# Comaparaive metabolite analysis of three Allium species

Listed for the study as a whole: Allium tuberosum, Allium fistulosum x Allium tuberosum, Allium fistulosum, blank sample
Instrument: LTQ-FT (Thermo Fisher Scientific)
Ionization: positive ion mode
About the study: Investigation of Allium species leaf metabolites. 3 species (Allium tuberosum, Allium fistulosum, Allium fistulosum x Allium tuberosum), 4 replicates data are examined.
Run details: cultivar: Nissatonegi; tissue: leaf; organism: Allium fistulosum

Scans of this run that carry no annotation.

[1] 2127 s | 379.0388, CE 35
309.9718 394
310.9615 999

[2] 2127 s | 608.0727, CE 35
350.0767 101
353.0127 97
395.1992 919
396.2833 215
427.0637 165
441.8680 814
576.0709 114
577.0447 81
590.0148 999
591.9966 243

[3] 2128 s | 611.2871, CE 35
195.1082 126
397.1776 488
398.2208 951
399.2839 204
437.1663 143
448.2168 404
449.2220 999
450.2836 287
578.3237 315
579.3356 126

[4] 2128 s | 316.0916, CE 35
212.1827 86
250.2462 121
261.1094 120
270.0126 90
273.2287 187
275.0659 100
280.3509 287
283.3038 57
298.3288 999
300.1111 90

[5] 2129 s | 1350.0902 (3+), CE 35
489.0164 61
652.0786 77
1095.2374 42
1133.0726 66
1199.4302 52
1402.9985 86
1476.6859 223
1642.2037 999
1642.9656 393
1699.1295 206

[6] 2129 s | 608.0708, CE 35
352.9826 50
363.2882 81
367.7624 71
395.1816 999
396.2720 230
426.9357 77
441.9320 357
576.0964 56
589.9521 491
592.0142 114

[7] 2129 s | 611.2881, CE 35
195.0475 129
366.2783 107
397.2310 443
398.2358 999
399.3033 178
437.1801 109
448.2733 473
449.2118 984
450.2343 248
578.2324 334

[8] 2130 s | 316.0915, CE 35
238.2170 78
242.2606 65
260.9054 160
262.3171 50
270.3037 66
297.2466 333
298.3263 999
300.2330 96
307.0974 101
308.3316 71

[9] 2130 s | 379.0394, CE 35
310.0074 316
311.0012 999

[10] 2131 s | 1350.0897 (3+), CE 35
652.0410 75
764.9993 81
1133.0087 105
1198.9559 46
1403.3000 169
1476.8268 247
1642.2618 999
1642.9327 408
1698.9432 152
1780.6771 63

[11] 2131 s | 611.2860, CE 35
195.1093 119
366.1754 96
397.2509 418
398.2470 956
399.3166 147
437.1437 133
448.2053 358
449.2674 999
450.2355 167
578.2615 360

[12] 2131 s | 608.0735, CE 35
349.9072 95
367.8686 118
395.2144 999
396.1994 264
426.9859 188
441.8779 797
561.0405 107
576.0655 134
589.9448 945
591.9232 276

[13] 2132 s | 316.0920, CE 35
212.2277 82
242.2996 123
250.2710 52
260.9865 200
270.1735 84
273.0788 82
278.9019 50
280.2253 218
287.6887 43
298.1923 999

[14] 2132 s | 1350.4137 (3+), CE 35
652.0402 135
765.0722 78
1132.8521 77
1198.8237 44
1403.0762 54
1476.5304 137
1477.2644 81
1641.7445 143
1642.5062 999
1699.0222 110

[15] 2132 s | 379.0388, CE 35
310.0109 283
310.9789 999

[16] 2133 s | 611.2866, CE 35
195.0796 146
366.2311 116
397.2783 444
398.2789 999
399.2717 173
437.1469 136
448.2485 441
449.2336 967
450.2917 152
578.1998 351

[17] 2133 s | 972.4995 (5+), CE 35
1108.3445 314
1112.8984 384
1132.0273 438
1132.7483 391
1167.2920 294
1168.1670 343
1296.4749 999
1369.9579 591
1462.6202 429
1463.3882 533

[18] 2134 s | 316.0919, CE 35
190.1635 60
260.9713 289
273.0800 242
274.7322 218
279.2265 107
280.2053 238
288.1946 148
293.0996 96
298.2424 999
308.1063 125

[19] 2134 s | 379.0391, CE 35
309.9773 324
310.9601 999

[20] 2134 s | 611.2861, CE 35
195.0515 125
369.2466 112
397.2682 429
398.2903 926
399.2682 154
437.1642 134
448.2053 418
449.2490 999
450.3342 172
578.2790 313

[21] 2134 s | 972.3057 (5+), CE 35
901.6373 495
1113.1245 801
1132.5962 919
1168.1947 531
1295.9124 903
1296.8851 999
1370.3596 651
1462.5321 546
1463.1495 567
1463.8851 568

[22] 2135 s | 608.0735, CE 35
353.0774 90
367.9674 78
395.2602 971
396.2277 226
427.1541 158
441.8801 927
561.0432 95
575.9362 120
589.9769 999
592.0246 249

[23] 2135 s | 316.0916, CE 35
242.2302 117
251.1443 85
261.0427 328
262.3170 81
274.8957 76
278.8617 70
280.2487 458
282.9637 65
297.2555 175
298.2383 999

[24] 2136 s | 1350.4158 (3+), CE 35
489.0908 83
765.1230 87
1094.9329 68
1403.2927 55
1476.7355 162
1641.9479 160
1642.6074 999
1643.7174 74
1698.7528 163
1780.6320 98

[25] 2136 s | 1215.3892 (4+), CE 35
1296.7478 175
1369.4923 144
1462.4572 469
1463.3464 442
1519.9565 197
1570.0786 134
1620.8497 152
1766.5338 233
1775.1649 999
1776.0824 411

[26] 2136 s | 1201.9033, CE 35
562.4336 137
619.1788 238
811.0323 118
1022.4661 309
1040.0107 999
1061.1830 237
1115.8503 233
1117.9821 124
1140.4160 365
1168.8458 263

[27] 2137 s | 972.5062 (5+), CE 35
595.4102 300
901.5135 392
1113.0938 317
1132.2983 359
1167.4243 359
1296.3867 999
1297.3561 308
1369.6384 399
1370.4994 368
1463.5054 467

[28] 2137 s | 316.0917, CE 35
250.1537 284
261.0039 999
272.0545 117
273.2023 310
280.2961 642
288.0672 202
292.6852 179
294.9521 663
297.3470 594
300.2515 140

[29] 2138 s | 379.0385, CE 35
309.9745 312
310.9886 999

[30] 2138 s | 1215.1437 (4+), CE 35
637.1012 259
1296.4126 444
1462.5219 470
1463.3234 844
1519.0884 271
1570.2501 270
1570.8888 261
1620.8574 501
1774.6937 501
1775.5541 999

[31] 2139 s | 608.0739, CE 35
363.2498 91
367.9047 100
395.2216 999
396.2324 198
427.1162 108
441.9208 590
560.9398 97
575.8823 142
589.9506 806
592.0358 156

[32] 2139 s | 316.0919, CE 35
175.9414 72
242.2675 131
261.1753 340
270.3361 140
274.2497 80
274.9706 129
279.0358 183
280.3038 489
298.3648 999
299.7946 80

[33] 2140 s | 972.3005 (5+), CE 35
1112.7755 666
1131.8854 621
1132.6218 499
1167.5171 646
1295.9142 999
1296.5558 902
1369.5776 587
1370.4008 656
1462.5138 662
1463.3036 713

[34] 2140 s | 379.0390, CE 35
309.9957 360
310.9802 999

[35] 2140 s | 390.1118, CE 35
235.7928 113
308.0339 999
322.0591 241
334.7756 176
343.2911 158
344.2429 338
348.9023 232
358.1817 139
372.3034 409
375.0751 140

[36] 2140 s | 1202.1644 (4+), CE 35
778.2374 321
1163.2715 330
1168.5781 999
1199.3398 423
1232.7262 599
1255.1384 381
1384.2407 419
1465.2687 962
1492.4154 363
1593.4067 310

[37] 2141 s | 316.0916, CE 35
109.1466 143
227.2415 162
261.0810 999
273.2195 170
275.1074 192
279.0942 292
280.2704 185
287.8013 639
301.3532 150
306.3685 191

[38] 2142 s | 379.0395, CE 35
309.9836 329
310.9703 999

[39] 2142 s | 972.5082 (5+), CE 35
639.1627 615
1113.1191 562
1132.1483 765
1167.4219 431
1168.2722 443
1296.0596 908
1296.7158 999
1369.8656 861
1462.6752 679
1463.4960 539

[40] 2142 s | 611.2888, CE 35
195.0738 123
366.2551 130
397.2718 472
398.3044 990
399.2683 193
437.2078 127
448.2206 422
449.2654 999
450.3727 195
578.2353 308

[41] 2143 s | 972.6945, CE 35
595.4614 999
601.5402 456
639.0486 521
655.1577 414
707.3777 686
809.5170 519
876.8365 409
901.6980 438
949.1985 522
950.2375 420

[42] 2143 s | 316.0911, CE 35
133.0215 152
209.2565 170
261.0724 999
272.8543 500
274.0875 166
279.1774 331
290.9302 148
294.7704 212
306.6839 235
307.7127 670

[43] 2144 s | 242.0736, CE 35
185.2346 210
196.0975 452
197.0312 322
200.8574 787
204.0227 729
206.0995 537
215.1774 286
224.2014 999
230.2360 348
233.0793 229

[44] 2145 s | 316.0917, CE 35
204.0171 192
258.0005 169
261.1428 886
272.8503 528
274.2715 182
279.1257 218
280.1928 281
288.9424 198
298.2651 999
308.1378 160

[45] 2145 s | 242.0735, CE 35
178.1540 539
188.1232 453
196.1378 367
200.2422 330
200.8695 999
221.2573 996
222.0398 512
224.1334 514
225.0900 354
240.1871 545

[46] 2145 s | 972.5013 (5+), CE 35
707.3059 369
1108.3905 348
1112.8921 613
1131.8989 647
1132.7456 615
1167.4349 495
1295.9579 999
1296.8749 797
1369.9983 621
1462.9659 926

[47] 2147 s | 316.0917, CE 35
221.1823 148
228.9878 200
254.1749 241
261.0630 999
265.2711 171
273.0432 807
274.9756 239
279.2036 273
280.1913 213
295.0996 368

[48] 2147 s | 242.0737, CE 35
199.2068 268
200.9777 508
204.1609 313
205.9845 336
212.1980 300
214.2449 247
221.1231 477
225.0525 476
233.1116 999
234.0891 832

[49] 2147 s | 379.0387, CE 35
309.9802 339
310.9489 999

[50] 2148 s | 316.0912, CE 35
222.1016 63
229.9699 58
258.1387 49
261.0730 999
262.2281 89
272.9658 211
279.0110 241
287.1197 95
288.1273 206
297.8568 292

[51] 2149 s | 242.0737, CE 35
169.1241 177
176.0175 205
183.8706 155
200.9625 757
204.1760 448
206.2277 229
213.9383 190
221.0428 366
224.1817 478
234.1290 999

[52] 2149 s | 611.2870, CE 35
195.0830 131
366.2341 124
397.2613 444
398.2806 952
399.3575 183
437.2114 137
448.2075 413
449.2363 999
450.3191 203
578.2162 363

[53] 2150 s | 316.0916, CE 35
261.0793 999
262.2103 128
272.1101 85
273.2806 170
275.0178 127
279.0207 167
297.8236 237
301.2703 106
304.8324 114
306.6955 89

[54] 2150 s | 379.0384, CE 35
309.9927 329
310.9717 999

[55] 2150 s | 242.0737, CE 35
157.1681 232
181.1755 459
186.0261 232
201.0952 999
204.0376 929
205.0791 217
213.2317 247
214.0234 385
224.1443 897
230.0436 441

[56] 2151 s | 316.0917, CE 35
257.8855 207
261.1319 459
270.1321 227
273.1882 755
274.1892 372
278.8640 232
289.8105 234
290.8607 210
298.0186 999
298.7221 216

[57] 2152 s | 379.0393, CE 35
310.0139 296
311.0096 999

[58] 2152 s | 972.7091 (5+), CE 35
639.2149 442
1108.5469 545
1112.9697 593
1132.2786 809
1168.4065 462
1295.9216 681
1296.9417 999
1369.8815 642
1462.6171 485
1463.4601 975

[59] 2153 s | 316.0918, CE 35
259.1464 111
260.9887 999
262.1164 118
262.8920 76
271.2122 88
273.9259 181
279.0150 129
288.1384 282
289.0616 85
298.3471 600

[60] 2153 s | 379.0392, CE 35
309.9691 308
311.0299 999

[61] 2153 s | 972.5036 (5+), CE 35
1108.4330 523
1131.9202 763
1132.6952 544
1167.6125 534
1168.4027 429
1296.0173 521
1296.8080 999
1369.5206 450
1370.3470 584
1462.5939 450

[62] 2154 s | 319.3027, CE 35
264.2004 10
270.1060 12
271.2495 13
277.9420 33
278.9463 133
282.3292 358
296.9784 24
300.3249 914
301.2911 999

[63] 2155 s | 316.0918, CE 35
159.1013 71
185.2052 74
251.0683 61
260.9441 264
272.8320 102
274.8687 90
279.0487 97
279.7191 155
288.1046 118
298.3275 999

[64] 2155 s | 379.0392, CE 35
309.9647 411
310.9721 999

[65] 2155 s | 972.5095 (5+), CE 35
707.1166 496
1112.9259 622
1132.7996 603
1167.8981 702
1295.9615 837
1296.7955 944
1369.5632 836
1370.4991 618
1462.5524 681
1463.3060 999

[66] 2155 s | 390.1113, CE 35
297.9775 152
308.0427 999
322.0338 233
326.6693 101
344.1398 246
347.1487 103
369.9655 165
371.2197 389
372.2946 509
374.9878 187

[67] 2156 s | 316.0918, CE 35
242.0728 156
258.9330 90
261.0172 308
272.9915 98
274.1474 115
275.0029 90
277.1180 60
277.7996 67
287.7773 174
298.3072 999

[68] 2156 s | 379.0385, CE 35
310.0092 345
310.9811 999

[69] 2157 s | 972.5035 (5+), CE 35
707.1739 301
1113.0271 360
1131.8472 375
1132.7107 389
1167.4390 306
1296.3438 999
1297.2438 290
1369.6370 453
1370.4081 425
1462.8501 407

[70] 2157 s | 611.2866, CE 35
195.1399 152
366.1946 145
397.2356 455
398.2122 979
399.1937 219
437.2245 145
448.2668 504
449.2051 999
450.1978 225
578.3101 299

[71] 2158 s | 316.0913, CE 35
242.1690 585
250.2937 778
261.0793 637
268.1270 416
273.1476 999
274.2118 331
275.0838 409
280.3443 836
300.1852 408
307.9928 570

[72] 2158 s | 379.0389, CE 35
309.9879 304
310.9672 999

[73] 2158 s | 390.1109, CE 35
297.8929 212
302.1015 156
308.0151 999
344.1372 308
349.0004 470
353.9437 206
371.3563 452
372.4412 891
375.1197 192
376.0685 172

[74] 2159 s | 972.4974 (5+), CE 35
595.4991 419
707.3331 389
1108.3594 406
1112.8451 362
1295.9550 534
1296.8063 999
1369.4760 392
1370.1687 401
1462.6475 389
1463.4779 488

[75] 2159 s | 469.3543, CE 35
355.1013 235
378.8990 205
425.0866 999
426.0383 621
428.0825 332
450.9806 409
452.1601 191
452.9876 842
453.9718 405
454.8410 127

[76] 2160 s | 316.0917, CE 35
260.9576 292
262.3058 63
273.1448 145
275.0576 59
279.0259 66
280.1860 209
288.2393 70
297.3694 128
298.3380 999
308.9519 55

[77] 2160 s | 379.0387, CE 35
309.9987 308
310.9686 999

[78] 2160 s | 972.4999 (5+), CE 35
639.1470 364
1131.8705 391
1132.6853 449
1167.5232 409
1168.1646 477
1296.3285 999
1369.4659 586
1370.3134 510
1462.9008 663
1463.7783 303

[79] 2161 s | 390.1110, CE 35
164.0781 148
297.9338 132
308.0837 999
322.1094 154
344.3123 310
348.6705 251
362.3762 156
369.3541 128
371.2667 360
372.2162 620

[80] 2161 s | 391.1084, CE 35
149.0275 997
279.1244 310
299.0706 328
341.1514 283
344.7070 358
346.8585 235
372.2812 378
373.2849 999
375.9099 551
381.9629 616

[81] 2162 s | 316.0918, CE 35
221.9892 84
260.2287 99
261.0414 291
263.0992 62
271.9382 62
272.9958 72
280.2845 260
287.9879 81
297.2317 105
298.3701 999

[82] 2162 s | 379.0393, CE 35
310.0220 393
310.9864 999

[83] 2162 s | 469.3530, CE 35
338.7266 357
352.9253 149
355.1733 169
379.0147 485
424.9370 999
425.8323 349
428.0633 326
451.1628 558
452.8672 999
453.9607 603

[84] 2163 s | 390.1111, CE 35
308.0868 999
320.0962 218
321.8811 409
333.8722 138
343.2007 168
344.1948 217
349.0188 146
362.0689 155
371.2882 357
372.2405 453

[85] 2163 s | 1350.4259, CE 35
489.0796 230
651.9535 999
652.6703 174
765.1355 398
1078.1857 108
1095.3669 183
1114.1727 115
1132.8600 433
1198.5496 306
1248.6664 129

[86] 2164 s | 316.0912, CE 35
212.1527 140
261.0117 252
272.9977 144
280.2937 293
294.8009 90
297.1798 271
298.3220 999
300.0144 93
306.8313 107
308.2618 69

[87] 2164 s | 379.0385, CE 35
310.0080 325
310.9836 999

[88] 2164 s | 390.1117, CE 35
251.2246 137
298.0291 200
308.0480 999
322.0400 375
343.9436 188
346.0151 230
349.0721 137
371.2296 325
372.4118 499
381.3291 155

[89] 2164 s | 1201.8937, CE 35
490.4834 312
493.0385 185
654.8860 470
672.6388 414
945.2469 439
958.0913 999
1040.3778 832
1065.4556 729
1150.2578 653

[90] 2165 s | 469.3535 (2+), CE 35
338.8267 132
356.0924 114
378.9700 261
424.9687 999
426.0013 523
428.0497 311
451.3601 302
452.3293 189
452.9864 773
454.0206 571

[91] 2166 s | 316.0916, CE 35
242.1913 110
250.2693 60
261.0208 301
267.1092 73
273.2246 97
280.3268 162
283.2821 59
288.2940 55
297.0780 144
298.2463 999

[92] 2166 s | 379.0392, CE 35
309.9511 328
310.9969 999

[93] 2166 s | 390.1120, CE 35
297.9313 174
307.9967 999
321.9721 171
333.1028 141
348.6722 154
354.3377 142
372.2274 320
373.9073 200
375.0211 265
382.1607 119

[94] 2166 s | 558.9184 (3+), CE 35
456.4393 129
461.7896 96
462.4779 861
466.1274 91
471.1304 145
471.7926 999
503.3458 168
509.0860 61
546.4999 132
547.1160 174

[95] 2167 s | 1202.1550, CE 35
535.6097 228
602.5902 284
613.2209 261
905.1267 199
1022.4387 458
1040.4515 999
1100.3552 262
1111.9911 518
1132.2367 641
1137.8823 506

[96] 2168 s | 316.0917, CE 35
163.1162 171
176.9512 158
212.1317 184
250.1882 193
256.8856 152
261.0093 573
273.0875 397
280.2574 999
297.7344 420
308.8196 131

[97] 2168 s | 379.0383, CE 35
309.9530 345
310.9609 999

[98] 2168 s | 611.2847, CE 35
195.0435 128
397.2365 409
398.2139 999
399.2910 197
437.1606 116
448.1765 400
449.2069 941
450.2864 214
578.2939 289
579.2497 99

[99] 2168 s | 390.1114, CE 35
308.0170 999
322.0330 560
344.0592 270
348.7838 527
362.2260 197
368.0656 170
371.4402 314
372.4030 579
374.2095 217
376.0860 300

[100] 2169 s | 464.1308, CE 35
195.1523 338
209.0511 175
380.3468 106
417.8910 103
420.5000 163
422.9980 583
427.8951 172
437.6514 137
440.6716 112
445.9503 999

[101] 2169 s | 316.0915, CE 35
132.9516 68
212.1550 260
242.2628 118
261.0348 385
273.2414 266
280.2313 470
285.9456 67
288.1907 93
298.3607 999
308.0786 66

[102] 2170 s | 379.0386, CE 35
309.9520 343
310.9625 999

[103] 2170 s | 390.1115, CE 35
298.2348 121
307.9559 999
333.7007 110
343.2233 106
344.1642 114
347.7084 137
348.8108 104
371.4338 245
372.3068 486
375.9305 122

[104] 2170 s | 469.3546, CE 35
354.4395 168
355.1803 224
378.9652 432
424.9010 964
426.0745 519
427.2450 231
428.0892 380
451.1137 519
452.8507 999
453.9978 685

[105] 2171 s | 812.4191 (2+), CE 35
667.0062 156
680.2008 212
680.8896 429
723.5775 160
736.7143 402
737.4120 999
738.0584 251
789.0035 336
1165.5540 134
1166.5255 182

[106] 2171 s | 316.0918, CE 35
260.9083 507
262.2053 222
273.0149 298
274.0460 112
275.0732 126
280.2968 406
281.1763 94
288.3585 113
298.3201 999
299.7536 88

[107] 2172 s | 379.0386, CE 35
310.1018 423
311.1035 999

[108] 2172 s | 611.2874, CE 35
195.1138 139
366.2959 111
397.2805 437
398.2866 926
399.3649 207
437.1960 133
448.2017 424
449.2159 999
450.2087 214
578.2229 347

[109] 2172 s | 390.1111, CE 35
266.2488 236
286.9922 188
308.0380 999
322.1347 263
331.2540 180
335.0582 177
343.2267 193
344.1783 298
371.2437 277
372.4459 591

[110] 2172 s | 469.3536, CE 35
353.0432 162
355.0549 132
356.7081 106
378.8977 360
425.0263 999
426.0425 537
451.1154 451
452.8151 538
454.0127 447
455.0291 138

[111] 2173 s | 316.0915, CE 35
260.9708 208
270.9782 133
273.1679 149
274.0608 127
278.9951 123
287.9218 123
297.1241 145
298.2242 999
300.1715 98
306.6855 187

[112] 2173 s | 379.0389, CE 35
309.9624 336
310.9876 999

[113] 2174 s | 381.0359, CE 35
311.9807 376
312.9576 999
339.0574 13
340.1028 65
346.3131 29
363.3070 20
364.3105 17

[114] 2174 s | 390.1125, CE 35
307.9066 999
335.0901 132
344.1751 160
352.7589 188
367.8231 223
368.8767 168
371.3789 350
372.3785 790
374.1714 147
385.4378 111

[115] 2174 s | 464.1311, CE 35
195.1059 668
209.1799 256
268.1953 168
395.2650 250
418.2810 157
422.8004 999
440.5279 288
445.3556 465
446.2099 603
454.7317 258

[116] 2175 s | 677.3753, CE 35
553.1345 139
558.7562 999
594.1135 127
605.0827 106
619.2534 135
632.9088 142
633.7914 215
660.2670 148
662.2342 127
663.2232 177

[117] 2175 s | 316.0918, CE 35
227.1727 91
260.9712 279
273.1617 155
279.2234 83
280.1331 259
288.2097 107
297.1554 180
298.2806 999
300.3084 178
308.3833 98

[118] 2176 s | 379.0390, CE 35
310.1172 437
311.0312 999
